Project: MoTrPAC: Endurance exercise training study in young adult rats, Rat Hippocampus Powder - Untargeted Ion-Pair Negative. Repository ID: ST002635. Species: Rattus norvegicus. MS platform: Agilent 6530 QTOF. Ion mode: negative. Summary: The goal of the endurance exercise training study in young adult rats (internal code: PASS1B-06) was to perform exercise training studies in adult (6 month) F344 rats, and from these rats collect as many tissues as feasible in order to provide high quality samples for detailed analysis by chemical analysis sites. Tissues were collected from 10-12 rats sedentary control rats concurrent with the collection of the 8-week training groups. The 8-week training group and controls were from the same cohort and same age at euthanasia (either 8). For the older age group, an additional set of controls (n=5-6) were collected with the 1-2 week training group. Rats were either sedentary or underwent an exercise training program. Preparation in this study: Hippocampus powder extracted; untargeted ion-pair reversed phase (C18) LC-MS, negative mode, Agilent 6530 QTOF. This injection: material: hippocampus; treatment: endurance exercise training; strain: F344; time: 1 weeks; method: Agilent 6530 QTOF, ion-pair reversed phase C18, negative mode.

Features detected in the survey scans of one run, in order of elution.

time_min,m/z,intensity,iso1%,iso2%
6.89,160.008,1.7e3,-,-
6.89,667.127,1.6e3,-,-
6.89,1066.228,1.1e3,-,-
6.89,805.140,1.1e3,-,-
6.90,166.019,4.3e3,-,-
6.90,1037.199,2.8e3,-,-
6.90,1098.180,2.3e3,-,-
6.90,128.036,2.0e3,-,-
6.90,473.989,1.6e3,-,-
6.90,1055.223,1.5e3,-,-
6.90,361.996,1.5e3,-,-
6.90,667.133,1.4e3,-,-
6.90,1132.118,1.3e3,56,81
6.90,1129.779,1.1e3,-,-
6.92,426.035,4.5e3,-,-
6.92,867.094,4.2e3,40,-
6.92,629.114,2.2e3,-,-
6.92,957.098,1.9e3,-,-
6.92,442.050,1.7e3,-,-
6.92,628.031,1.6e3,-,-
6.92,935.113,1.4e3,-,-
6.92,498.058,1.2e3,-,-
6.92,338.067,1.1e3,-,-
6.94,941.129,4.1e3,37,-
6.94,1070.181,2.8e3,50,-
6.94,730.111,2.2e3,-,-
6.94,695.087,1.7e3,-,-
6.94,803.055,1.6e3,-,-
6.94,936.198,1.5e3,-,-
6.94,963.113,1.2e3,-,-
6.94,861.077,1.2e3,-,-
6.95,897.075,4.2e3,39,-
6.95,612.065,3.2e3,-,-
6.95,875.091,3.0e3,23,-
6.95,785.082,2.7e3,39,-
6.95,448.111,2.7e3,-,-
6.95,746.040,2.5e3,-,-
6.95,1054.218,2.1e3,-,-
6.95,1188.193,1.9e3,62,-
6.95,753.180,1.9e3,-,-
